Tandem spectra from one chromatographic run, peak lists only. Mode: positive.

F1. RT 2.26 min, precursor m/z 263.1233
BEGIN PEAKS
1) 70.0264	7
2) 93.0355	2
3) 103.0213	14
4) 116.0396	23
5) 120.0505	100
6) 121.0539	7
END PEAKS

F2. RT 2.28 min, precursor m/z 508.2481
BEGIN PEAKS
1) 86.0607	10
2) 93.0101	2
3) 110.0396	100
4) 111.0425	7
5) 138.0382	4
6) 156.0511	6
7) 166.0365	4
8) 181.0854	4
9) 209.0834	11
10) 223.1366	3
11) 227.0954	48
12) 228.0983	7
13) 254.1338	3
14) 373.1893	3
15) 391.2006	28
16) 392.2039	8
17) 419.1963	17
18) 420.1996	5
19) 437.2076	5
20) 490.2366	3
21) 508.2476	35
END PEAKS

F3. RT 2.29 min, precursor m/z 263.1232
BEGIN PEAKS
1) 70.0264	6
2) 93.0354	2
3) 103.0214	15
4) 116.0397	23
5) 120.0505	100
6) 121.0537	7
END PEAKS

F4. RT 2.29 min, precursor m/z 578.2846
BEGIN PEAKS
1) 70.0264	16
2) 120.0176	10
3) 120.0504	29
4) 148.0161	8
5) 167.0572	8
6) 175.0842	9
7) 181.0751	8
8) 185.0696	25
9) 203.0822	14
10) 216.0784	8
11) 217.0650	8
12) 217.1140	47
13) 218.1171	9
14) 226.1000	25
15) 229.1365	100
16) 230.1394	14
17) 234.0903	9
18) 245.1113	27
19) 259.0585	15
20) 267.1190	10
21) 268.1148	16
22) 312.1795	24
23) 314.1205	8
24) 331.1501	44
25) 332.1166	22
26) 332.1530	8
27) 350.1278	18
28) 358.1704	12
29) 376.1808	29
30) 377.1845	8
31) 428.2077	65
32) 429.2102	20
33) 514.2838	21
34) 515.2867	7
35) 575.2802	15
36) 576.2835	7
END PEAKS

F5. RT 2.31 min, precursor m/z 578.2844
BEGIN PEAKS
1) 70.0263	17
2) 120.0176	10
3) 120.0504	26
4) 148.0160	9
5) 167.0569	8
6) 175.0843	9
7) 181.0739	8
8) 185.0697	24
9) 203.0822	14
10) 216.0782	8
11) 217.0647	7
12) 217.1134	40
13) 218.1170	8
14) 226.1000	20
15) 229.1364	100
16) 230.1399	15
17) 234.0906	8
18) 245.0784	7
19) 245.1114	21
20) 259.0586	14
21) 267.1183	10
22) 268.1145	16
23) 312.1794	24
24) 314.1577	8
25) 331.1501	38
26) 332.1161	23
27) 350.1275	20
28) 358.1701	11
29) 376.1814	30
30) 377.1840	7
31) 428.2076	54
32) 429.2102	15
33) 514.2844	20
34) 515.2864	7
35) 575.2805	12
36) 576.2839	7
END PEAKS

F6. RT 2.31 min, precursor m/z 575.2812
BEGIN PEAKS
1) 70.0265	17
2) 120.0175	11
3) 120.0506	25
4) 130.0573	6
5) 148.0162	7
6) 167.0573	8
7) 175.0844	10
8) 181.0745	8
9) 185.0696	26
10) 203.0823	14
11) 213.1035	11
12) 216.0791	7
13) 217.0639	8
14) 217.1128	42
15) 218.1167	8
16) 226.1002	21
17) 229.1364	100
18) 230.1393	10
19) 234.0907	8
20) 245.0786	6
21) 245.1116	25
22) 259.0592	15
23) 267.1183	11
24) 268.1144	17
25) 312.1796	24
26) 314.1190	6
27) 314.1580	13
28) 331.1501	37
29) 332.1161	21
30) 350.1275	18
31) 358.1698	11
32) 376.1815	28
33) 428.2075	56
34) 429.2102	16
35) 514.2839	23
36) 575.2796	14
END PEAKS

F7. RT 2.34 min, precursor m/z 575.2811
BEGIN PEAKS
1) 70.0263	23
2) 110.0393	13
3) 120.0173	12
4) 120.0506	33
5) 155.0643	11
6) 167.0574	9
7) 175.0846	10
8) 185.0697	28
9) 203.0825	15
10) 213.1036	11
11) 217.0637	10
12) 217.1088	60
13) 218.1151	9
14) 226.1003	26
15) 229.1365	100
16) 230.1396	11
17) 234.0905	11
18) 235.1009	19
19) 245.1115	33
20) 249.0788	9
21) 259.0587	16
22) 266.1090	22
23) 267.1170	12
24) 268.1143	17
25) 312.1797	26
26) 314.1586	46
27) 331.1499	49
28) 332.1163	22
29) 350.1277	20
30) 358.1691	11
31) 363.1683	21
32) 376.1809	28
33) 428.2074	74
34) 429.2106	19
35) 514.2836	22
36) 575.2799	17
END PEAKS

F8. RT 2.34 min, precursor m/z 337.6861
BEGIN PEAKS
1) 70.0263	19
2) 72.0426	15
3) 84.0447	12
4) 86.0607	6
5) 101.0746	3
6) 110.0394	5
7) 115.0549	2
8) 116.0400	2
9) 120.0506	13
10) 129.0731	25
11) 130.0574	15
12) 136.0476	19
13) 137.0511	2
14) 143.0907	63
15) 144.0945	5
16) 147.0862	34
17) 148.0892	2
18) 156.0526	2
19) 171.0890	7
20) 195.0906	2
21) 209.1090	4
22) 223.0889	3
23) 226.1361	16
24) 227.1232	2
25) 233.1104	38
26) 234.1122	5
27) 244.1484	100
28) 245.1516	12
29) 261.1073	9
END PEAKS

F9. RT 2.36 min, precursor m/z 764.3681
BEGIN PEAKS
1) 70.0266	3
2) 129.0737	4
3) 147.0863	4
4) 167.0571	3
5) 185.0697	4
6) 196.0391	16
7) 213.0671	6
8) 217.1143	35
9) 218.1172	6
10) 226.1364	10
11) 244.1486	71
12) 245.1113	8
13) 245.1514	10
14) 259.0590	12
15) 277.0708	37
16) 278.0740	4
17) 310.1272	6
18) 356.1188	4
19) 374.1298	4
20) 391.2271	6
21) 457.2042	4
22) 475.1978	4
23) 488.2831	38
24) 489.2855	12
25) 493.2079	8
26) 521.2031	12
27) 522.2064	4
28) 635.3210	3
29) 682.3586	9
30) 683.3591	4
31) 700.3680	40
32) 701.3697	19
33) 702.3743	4
34) 746.3567	7
35) 747.3581	4
36) 764.3675	100
END PEAKS

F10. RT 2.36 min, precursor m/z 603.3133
BEGIN PEAKS
1) 70.0265	4
2) 130.0208	3
3) 136.0477	9
4) 147.0497	16
5) 169.1095	14
6) 197.1072	18
7) 198.1096	3
8) 227.0844	5
9) 233.1105	7
10) 244.1122	100
11) 245.1151	14
12) 261.1074	5
13) 360.1817	5
14) 407.1843	9
15) 408.1898	3
16) 504.2413	5
17) 603.3130	19
END PEAKS

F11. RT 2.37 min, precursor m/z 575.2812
BEGIN PEAKS
1) 70.0264	31
2) 110.0396	17
3) 120.0504	45
4) 155.0647	15
5) 185.0696	26
6) 198.1026	11
7) 203.0821	14
8) 215.1194	19
9) 216.0784	13
10) 217.0635	13
11) 217.1083	86
12) 218.1145	14
13) 226.1001	39
14) 229.1363	86
15) 230.0954	29
16) 231.0978	18
17) 234.0903	14
18) 235.1011	27
19) 245.1115	44
20) 249.0788	11
21) 259.0589	15
22) 266.1092	28
23) 267.1171	12
24) 268.1147	16
25) 312.1797	23
26) 314.1586	61
27) 331.1501	68
28) 332.1163	21
29) 332.1527	14
30) 350.1273	19
31) 363.1679	27
32) 376.1809	25
33) 428.2076	100
34) 429.2104	27
35) 514.2839	21
36) 575.2799	26
END PEAKS

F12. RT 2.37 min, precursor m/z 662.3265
BEGIN PEAKS
1) 70.0264	3
2) 130.0209	2
3) 147.0496	15
4) 203.0824	4
5) 217.1000	3
6) 221.0844	7
7) 223.0635	3
8) 227.0851	6
9) 244.1119	100
10) 245.1148	13
11) 249.0816	24
12) 250.0844	4
13) 278.1107	4
14) 306.1071	69
15) 307.1098	11
16) 314.1583	2
17) 357.2031	2
18) 373.1901	2
19) 391.2010	40
20) 392.2031	9
21) 419.1968	29
22) 420.2001	8
23) 662.3251	26
END PEAKS

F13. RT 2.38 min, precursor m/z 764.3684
BEGIN PEAKS
1) 70.0266	4
2) 129.0735	5
3) 147.0862	6
4) 185.0694	6
5) 196.0393	20
6) 213.0674	8
7) 217.1142	43
8) 218.1168	6
9) 226.1364	12
10) 244.1488	89
11) 245.1116	9
12) 245.1521	10
13) 259.0589	15
14) 277.0708	44
15) 278.0738	6
16) 292.1166	4
17) 310.1287	6
18) 356.1180	5
19) 374.1289	5
20) 391.2265	8
21) 457.2040	5
22) 475.1969	5
23) 488.2827	40
24) 489.2855	12
25) 493.2084	9
26) 521.2031	12
27) 522.2075	4
28) 571.3226	4
29) 635.3224	4
30) 682.3571	9
31) 683.3605	4
32) 700.3684	42
33) 701.3703	18
34) 702.3740	4
35) 746.3562	8
36) 764.3672	100
END PEAKS

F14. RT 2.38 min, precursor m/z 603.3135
BEGIN PEAKS
1) 70.0263	4
2) 130.0208	3
3) 136.0476	9
4) 147.0497	16
5) 169.1095	13
6) 197.1073	19
7) 198.1096	3
8) 227.0848	5
9) 233.1108	7
10) 244.1122	100
11) 245.1150	16
12) 261.1078	5
13) 342.1714	2
14) 360.1822	4
15) 407.1853	10
16) 408.1888	3
17) 504.2421	5
18) 603.3126	20
END PEAKS

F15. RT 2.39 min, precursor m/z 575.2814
BEGIN PEAKS
1) 70.0264	29
2) 110.0393	14
3) 120.0505	39
4) 126.0253	11
5) 155.0667	12
6) 185.0694	8
7) 195.0914	11
8) 198.1043	11
9) 215.1196	26
10) 216.0785	13
11) 216.1224	13
12) 217.0629	11
13) 217.1075	82
14) 218.1159	14
15) 226.1001	38
16) 229.1361	24
17) 230.0956	47
18) 231.0978	28
19) 234.0911	12
20) 235.1008	23
21) 243.1183	11
22) 244.1164	11
23) 245.1114	47
24) 246.1142	9
25) 266.1095	24
26) 314.1221	9
27) 314.1588	53
28) 315.1584	9
29) 323.1591	8
30) 331.1499	67
31) 332.1525	12
32) 350.1273	9
33) 363.1679	23
34) 428.2075	100
35) 429.2103	26
36) 575.2805	26
END PEAKS

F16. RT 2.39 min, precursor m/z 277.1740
BEGIN PEAKS
1) 70.0264	39
2) 71.0299	2
3) 72.0424	3
4) 84.0081	3
5) 84.0446	24
6) 86.0606	31
7) 101.0743	3
8) 110.0391	3
9) 115.0552	2
10) 116.0395	23
11) 120.0503	11
12) 129.0731	74
13) 130.0574	27
14) 147.0861	51
15) 148.0891	4
16) 169.1092	46
17) 170.1118	5
18) 175.0939	2
19) 181.1113	3
20) 183.1272	5
21) 185.1056	3
22) 195.0909	2
23) 197.1071	10
24) 197.1432	2
25) 209.1094	5
26) 210.1399	5
27) 211.1246	2
28) 212.1194	4
29) 226.1364	17
30) 227.1207	5
31) 228.1504	2
32) 230.1314	10
33) 244.1484	100
34) 245.1516	11
35) 256.1489	8
36) 263.1586	3
END PEAKS

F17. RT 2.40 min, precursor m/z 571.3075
BEGIN PEAKS
1) 70.0263	10
2) 86.0604	2
3) 110.0396	3
4) 120.0503	10
5) 129.0734	2
6) 133.0323	7
7) 195.0921	3
8) 197.1073	8
9) 198.1043	3
10) 213.0672	13
11) 214.0709	2
12) 215.1194	44
13) 216.0791	3
14) 216.1225	6
15) 217.0632	3
16) 217.1131	19
17) 225.1044	4
18) 226.1003	10
19) 230.0953	100
20) 231.0980	14
21) 234.0907	3
22) 235.1010	4
23) 243.1166	21
24) 244.1171	5
25) 244.1488	2
26) 245.1118	11
27) 266.1088	3
28) 314.1234	2
29) 314.1591	5
30) 323.1599	3
31) 329.1706	6
32) 331.1498	17
33) 363.1686	3
34) 428.2075	26
35) 429.2115	3
END PEAKS

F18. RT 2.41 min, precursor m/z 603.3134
BEGIN PEAKS
1) 70.0263	5
2) 130.0210	3
3) 136.0477	10
4) 147.0500	17
5) 169.1096	14
6) 197.1075	19
7) 198.1099	3
8) 227.0845	5
9) 233.1106	7
10) 244.1124	100
11) 245.1153	14
12) 261.1079	6
13) 342.1707	2
14) 360.1825	4
15) 407.1854	9
16) 408.1887	2
17) 504.2420	5
18) 603.3134	19
END PEAKS

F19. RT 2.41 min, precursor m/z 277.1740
BEGIN PEAKS
1) 70.0263	46
2) 72.0425	4
3) 84.0084	3
4) 84.0449	26
5) 86.0606	31
6) 101.0735	3
7) 110.0393	5
8) 116.0398	23
9) 120.0507	9
10) 129.0732	73
11) 130.0572	29
12) 131.0595	2
13) 147.0862	51
14) 148.0887	3
15) 169.1093	52
16) 170.1130	4
17) 181.1105	3
18) 183.1266	5
19) 185.1055	3
20) 195.0922	3
21) 197.1070	11
22) 209.1093	5
23) 210.1398	5
24) 212.1200	3
25) 226.1360	18
26) 227.1212	5
27) 230.1316	10
28) 244.1485	100
29) 245.1511	11
30) 256.1490	7
END PEAKS

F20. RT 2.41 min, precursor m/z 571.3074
BEGIN PEAKS
1) 70.0267	9
2) 86.0608	2
3) 110.0398	3
4) 120.0504	10
5) 133.0323	7
6) 195.0920	3
7) 197.1074	7
8) 198.1047	3
9) 213.0673	13
10) 215.1196	46
11) 216.0786	3
12) 216.1226	7
13) 217.0629	3
14) 217.1132	17
15) 225.1052	4
16) 226.1005	9
17) 230.0953	100
18) 231.0980	13
19) 234.0905	3
20) 235.0998	4
21) 243.1168	21
22) 244.1165	6
23) 245.1113	11
24) 266.1095	2
25) 314.1234	2
26) 314.1591	5
27) 323.1604	2
28) 329.1701	6
29) 331.1505	16
30) 363.1678	2
31) 428.2076	26
32) 429.2099	3
END PEAKS

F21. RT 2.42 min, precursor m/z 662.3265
BEGIN PEAKS
1) 70.0265	4
2) 130.0215	3
3) 136.0479	8
4) 147.0498	15
5) 203.0821	19
6) 217.0991	10
7) 221.0841	7
8) 223.0633	4
9) 226.1008	2
10) 227.0849	6
11) 229.1002	6
12) 229.1365	2
13) 244.1121	100
14) 245.1152	13
15) 249.0820	26
16) 250.0848	3
17) 264.1185	4
18) 278.1109	5
19) 281.1223	2
20) 300.1424	6
21) 301.1393	3
22) 306.1072	70
23) 307.1106	12
24) 314.1590	15
25) 315.1613	2
26) 350.1254	5
27) 357.2033	2
28) 366.1575	5
29) 373.1885	2
30) 391.2011	41
31) 392.2036	10
32) 419.1971	28
33) 420.1988	7
34) 435.2177	9
35) 463.2116	3
36) 662.3236	22
END PEAKS

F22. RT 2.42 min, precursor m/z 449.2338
BEGIN PEAKS
1) 70.0265	23
2) 72.0424	3
3) 84.0450	3
4) 86.0607	4
5) 110.0393	10
6) 116.0399	4
7) 120.0504	6
8) 129.0730	5
9) 136.0475	6
10) 143.0907	16
11) 165.0303	2
12) 171.0895	2
13) 173.1055	3
14) 182.0580	5
15) 201.1020	3
16) 217.1108	2
17) 233.1110	4
18) 244.1481	2
19) 263.0901	3
20) 279.1194	100
21) 280.1228	19
22) 281.1245	3
23) 288.1357	2
END PEAKS

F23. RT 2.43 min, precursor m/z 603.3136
BEGIN PEAKS
1) 70.0264	5
2) 130.0210	3
3) 136.0477	10
4) 147.0498	18
5) 169.1096	14
6) 197.1074	19
7) 198.1096	3
8) 227.0844	6
9) 233.1106	7
10) 244.1122	100
11) 245.1153	14
12) 261.1078	6
13) 342.1711	2
14) 360.1818	4
15) 407.1856	9
16) 408.1887	3
17) 504.2411	5
18) 603.3124	17
END PEAKS

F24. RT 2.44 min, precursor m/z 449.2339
BEGIN PEAKS
1) 70.0265	25
2) 72.0425	4
3) 84.0446	2
4) 86.0608	3
5) 110.0396	11
6) 116.0396	4
7) 120.0507	6
8) 129.0733	6
9) 136.0476	6
10) 143.0908	18
11) 144.0945	2
12) 166.0300	2
13) 171.0881	3
14) 173.1050	3
15) 182.0581	5
16) 201.1019	3
17) 217.1121	3
18) 233.1104	4
19) 235.1011	2
20) 240.1112	2
21) 244.1473	2
22) 263.0909	3
23) 279.1194	100
24) 280.1225	20
END PEAKS

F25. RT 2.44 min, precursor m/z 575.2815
BEGIN PEAKS
1) 70.0264	23
2) 110.0395	12
3) 120.0504	40
4) 126.0256	11
5) 129.0734	6
6) 155.0668	7
7) 195.0914	9
8) 198.1034	9
9) 215.1195	10
10) 216.0784	11
11) 216.1224	6
12) 217.0631	12
13) 217.1118	75
14) 218.1157	15
15) 226.1001	32
16) 227.1003	7
17) 230.0953	19
18) 231.0982	10
19) 234.0911	13
20) 235.1005	14
21) 244.1137	9
22) 245.1114	43
23) 246.1146	9
24) 266.1095	14
25) 314.1233	9
26) 314.1583	36
27) 315.1561	5
28) 323.1596	9
29) 331.1501	65
30) 332.1530	14
31) 342.1701	6
32) 363.1681	14
33) 428.2073	100
34) 429.2101	27
35) 500.2326	6
36) 575.2803	25
END PEAKS

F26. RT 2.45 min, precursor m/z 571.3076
BEGIN PEAKS
1) 70.0263	25
2) 86.0610	6
3) 101.0376	5
4) 110.0391	9
5) 120.0504	36
6) 126.0257	8
7) 129.0734	9
8) 183.1265	7
9) 195.0913	10
10) 197.1077	9
11) 198.1033	10
12) 207.1024	6
13) 213.0666	8
14) 215.1198	29
15) 216.0782	11
16) 217.0633	12
17) 217.1120	70
18) 226.1000	38
19) 230.0954	52
20) 231.0976	10
21) 234.0909	11
22) 235.1008	12
23) 243.1174	13
24) 244.1130	15
25) 244.1477	6
26) 245.1118	41
27) 253.0764	6
28) 266.1089	7
29) 314.1223	8
30) 314.1590	28
31) 323.1596	10
32) 331.1502	60
33) 332.1538	5
34) 363.1688	11
35) 428.2075	100
36) 429.2108	11
END PEAKS

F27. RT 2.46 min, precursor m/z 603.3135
BEGIN PEAKS
1) 70.0264	7
2) 126.0257	2
3) 130.0212	4
4) 136.0476	11
5) 147.0499	19
6) 169.1095	14
7) 197.1074	19
8) 198.1096	3
9) 217.0991	6
10) 227.0848	6
11) 233.1106	8
12) 244.1122	100
13) 245.1150	14
14) 261.1076	6
15) 314.1592	5
16) 342.1696	2
17) 360.1822	4
18) 407.1854	9
19) 408.1880	2
20) 504.2416	5
21) 603.3123	16
END PEAKS

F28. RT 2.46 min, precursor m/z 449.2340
BEGIN PEAKS
1) 70.0263	30
2) 72.0425	5
3) 84.0447	5
4) 86.0606	5
5) 110.0393	19
6) 116.0397	6
7) 120.0502	12
8) 129.0732	11
9) 130.0210	2
10) 136.0474	8
11) 143.0906	19
12) 156.0512	3
13) 167.0578	4
14) 171.0886	4
15) 173.1045	4
16) 182.0589	6
17) 187.0858	6
18) 195.0558	3
19) 201.1018	4
20) 215.1189	3
21) 217.1107	5
22) 226.1009	2
23) 226.1366	2
24) 233.1106	5
25) 235.0976	3
26) 240.1122	3
27) 244.1117	4
28) 244.1483	4
29) 263.0905	2
30) 266.1456	3
31) 279.1194	100
32) 280.1228	20
33) 288.1375	2
34) 347.6771	2
35) 377.1859	2
36) 379.6772	2
END PEAKS

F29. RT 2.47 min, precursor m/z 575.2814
BEGIN PEAKS
1) 70.0265	22
2) 101.0380	5
3) 110.0393	13
4) 115.0558	6
5) 120.0505	42
6) 126.0252	8
7) 129.0729	7
8) 155.0663	6
9) 195.0919	10
10) 198.1029	9
11) 216.0782	11
12) 217.0628	13
13) 217.1120	75
14) 218.1169	13
15) 226.1002	36
16) 227.1019	7
17) 230.0960	5
18) 234.0908	14
19) 235.1003	13
20) 244.1129	7
21) 245.1113	43
22) 246.1140	9
23) 266.1099	12
24) 314.1236	9
25) 314.1587	31
26) 315.1578	5
27) 323.1597	10
28) 331.1505	66
29) 332.1533	12
30) 341.1711	5
31) 342.1727	5
32) 363.1688	12
33) 428.2076	100
34) 429.2101	28
35) 470.2352	6
36) 575.2808	26
END PEAKS

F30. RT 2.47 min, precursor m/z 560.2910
BEGIN PEAKS
1) 70.0264	8
2) 86.0606	7
3) 110.0393	3
4) 129.0728	4
5) 140.0429	4
6) 156.0516	3
7) 168.0417	3
8) 183.1269	2
9) 185.0698	4
10) 199.0866	4
11) 203.0821	38
12) 204.0852	4
13) 211.1241	2
14) 213.1036	2
15) 217.0989	100
16) 218.1019	14
17) 219.1022	2
18) 231.0795	50
19) 232.0824	7
20) 244.1122	6
21) 330.1909	4
22) 344.1713	3
END PEAKS

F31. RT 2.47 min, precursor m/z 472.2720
BEGIN PEAKS
1) 70.0263	26
2) 84.0448	9
3) 86.0607	17
4) 110.0395	18
5) 120.0504	6
6) 127.0572	25
7) 129.0732	19
8) 130.0208	11
9) 130.0578	5
10) 136.0481	5
11) 147.0495	29
12) 147.0860	5
13) 155.0558	50
14) 156.0541	13
15) 169.1093	100
16) 170.1123	14
17) 171.0888	7
18) 183.1265	46
19) 197.1072	36
20) 198.1088	5
21) 205.0977	7
22) 211.1242	26
23) 226.1361	26
24) 235.1006	7
25) 244.1115	11
26) 244.1473	6
27) 245.0959	5
28) 254.1337	20
29) 260.1443	11
30) 268.1492	11
31) 302.1581	25
32) 303.1614	5
33) 339.2276	15
34) 357.2031	16
35) 359.1817	9
36) 470.2924	8
END PEAKS

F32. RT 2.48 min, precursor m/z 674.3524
BEGIN PEAKS
1) 70.0264	3
2) 143.0909	2
3) 147.0498	11
4) 171.0888	3
5) 227.0842	4
6) 233.1107	14
7) 234.1144	2
8) 244.1122	100
9) 245.1151	13
10) 261.1077	8
11) 268.1502	5
12) 407.1857	5
13) 504.2415	19
14) 505.2446	6
END PEAKS

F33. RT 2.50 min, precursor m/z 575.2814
BEGIN PEAKS
1) 70.0264	25
2) 101.0381	6
3) 110.0394	14
4) 120.0505	46
5) 121.0545	5
6) 126.0260	10
7) 129.0729	8
8) 136.0475	8
9) 155.0645	8
10) 195.0908	11
11) 198.1028	9
12) 216.0785	13
13) 217.0627	13
14) 217.1123	81
15) 218.1168	14
16) 226.1003	35
17) 227.1023	6
18) 229.1360	9
19) 234.0909	14
20) 235.1006	17
21) 244.1124	9
22) 245.1115	44
23) 246.1143	9
24) 266.1095	16
25) 314.1242	11
26) 314.1588	37
27) 315.1593	6
28) 323.1597	9
29) 331.1506	69
30) 332.1525	13
31) 342.1723	6
32) 363.1677	16
33) 428.2079	100
34) 429.2105	29
35) 470.2346	6
36) 575.2819	26
END PEAKS

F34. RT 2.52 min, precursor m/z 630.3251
BEGIN PEAKS
1) 70.0265	2
2) 120.0506	2
3) 129.0734	5
4) 130.0210	3
5) 147.0499	17
6) 217.1111	2
7) 222.1052	3
8) 227.0847	6
9) 240.1174	7
10) 244.1124	100
11) 245.1149	17
12) 337.1765	3
13) 341.1722	3
14) 359.1984	3
15) 369.1834	8
16) 370.1857	2
17) 387.1951	8
18) 388.1978	2
19) 391.1900	10
20) 392.1933	3
21) 456.2562	2
22) 484.2515	4
23) 630.3247	26
END PEAKS

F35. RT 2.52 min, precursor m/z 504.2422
BEGIN PEAKS
1) 70.0267	20
2) 84.0447	4
3) 86.0611	8
4) 110.0395	10
5) 115.0557	4
6) 116.0398	4
7) 120.0506	8
8) 129.0733	12
9) 130.0210	11
10) 136.0477	15
11) 141.0749	12
12) 147.0499	42
13) 152.0556	4
14) 153.0764	15
15) 156.0507	5
16) 180.0535	4
17) 181.0747	12
18) 183.1003	11
19) 197.1073	5
20) 213.1038	6
21) 217.1066	5
22) 223.0993	6
23) 227.0850	10
24) 233.1103	21
25) 234.1132	5
26) 244.1122	100
27) 244.1497	4
28) 245.1145	19
29) 261.1092	5
30) 263.1234	20
31) 346.1660	10
32) 355.1995	12
33) 407.1860	5
34) 443.2221	4
35) 485.2455	7
36) 502.2734	60
END PEAKS

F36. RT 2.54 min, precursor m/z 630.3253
BEGIN PEAKS
1) 70.0265	2
2) 120.0506	3
3) 129.0733	6
4) 130.0210	3
5) 147.0499	17
6) 215.1196	2
7) 217.1046	2
8) 222.1051	3
9) 227.0845	7
10) 240.1172	7
11) 244.1123	100
12) 245.1147	17
13) 337.1763	3
14) 341.1718	3
15) 359.1980	3
16) 369.1834	8
17) 370.1863	2
18) 387.1950	8
19) 388.1979	2
20) 391.1898	10
21) 392.1923	3
22) 456.2555	2
23) 484.2520	3
24) 630.3246	23
END PEAKS

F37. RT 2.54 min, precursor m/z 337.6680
BEGIN PEAKS
1) 70.0264	26
2) 72.0424	17
3) 84.0085	6
4) 101.0380	2
5) 110.0400	2
6) 115.0555	4
7) 120.0504	3
8) 129.0730	2
9) 130.0211	33
10) 136.0478	24
11) 143.0908	72
12) 144.0942	6
13) 147.0497	58
14) 148.0528	4
15) 169.0743	2
16) 169.1091	2
17) 171.0889	10
18) 227.0843	24
19) 228.0871	3
20) 233.1106	45
21) 234.1133	7
22) 244.1121	100
23) 245.1152	12
24) 261.1078	15
25) 262.1104	2
26) 268.1499	3
END PEAKS

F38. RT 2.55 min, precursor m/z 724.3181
BEGIN PEAKS
1) 70.0265	6
2) 120.0505	14
3) 157.0719	12
4) 167.0572	15
5) 185.0696	31
6) 189.0660	6
7) 207.0928	9
8) 215.1193	6
9) 217.0630	34
10) 226.1006	7
11) 235.0903	14
12) 244.1122	8
13) 253.1020	21
14) 256.1135	8
15) 267.1008	9
16) 288.1054	21
17) 312.1077	7
18) 314.1376	19
19) 323.1599	7
20) 331.1506	19
21) 332.1504	17
22) 340.1406	7
23) 385.1669	6
24) 392.1560	9
25) 419.1860	9
26) 428.2079	100
27) 429.2107	22
28) 437.1972	92
29) 438.2003	25
30) 454.1890	6
31) 472.1984	7
32) 508.2378	16
33) 601.2619	8
34) 619.2715	9
35) 722.3221	7
36) 724.3186	14
END PEAKS

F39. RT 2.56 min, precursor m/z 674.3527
BEGIN PEAKS
1) 70.0266	3
2) 143.0910	2
3) 147.0497	12
4) 171.0889	3
5) 227.0846	4
6) 233.1106	14
7) 234.1141	2
8) 244.1122	100
9) 245.1147	14
10) 261.1076	8
11) 268.1502	5
12) 407.1848	4
13) 504.2416	14
14) 505.2439	5
END PEAKS

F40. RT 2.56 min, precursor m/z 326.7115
BEGIN PEAKS
1) 70.0264	16
2) 72.0424	11
3) 84.0448	7
4) 86.0607	21
5) 101.0739	2
6) 129.0732	18
7) 130.0574	15
8) 147.0861	34
9) 148.0891	2
10) 169.1096	30
11) 170.1127	3
12) 183.1259	3
13) 185.1425	29
14) 186.1459	3
15) 197.1073	8
16) 209.1085	4
17) 211.1244	3
18) 213.1402	3
19) 215.1197	5
20) 226.1364	14
21) 227.1217	3
22) 244.1485	100
23) 245.1516	11
END PEAKS

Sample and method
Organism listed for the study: Skin microbe isolates
Mass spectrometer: impact HD
Study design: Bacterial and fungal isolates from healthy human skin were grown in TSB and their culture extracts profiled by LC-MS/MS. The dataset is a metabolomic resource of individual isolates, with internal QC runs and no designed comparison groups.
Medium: TSB
Setting: human skin isolate
Extract: SPE HLB, 100% MeOH elution
Material: culture extract of skin isolate
Project: Human Skin Microbiome Isolates
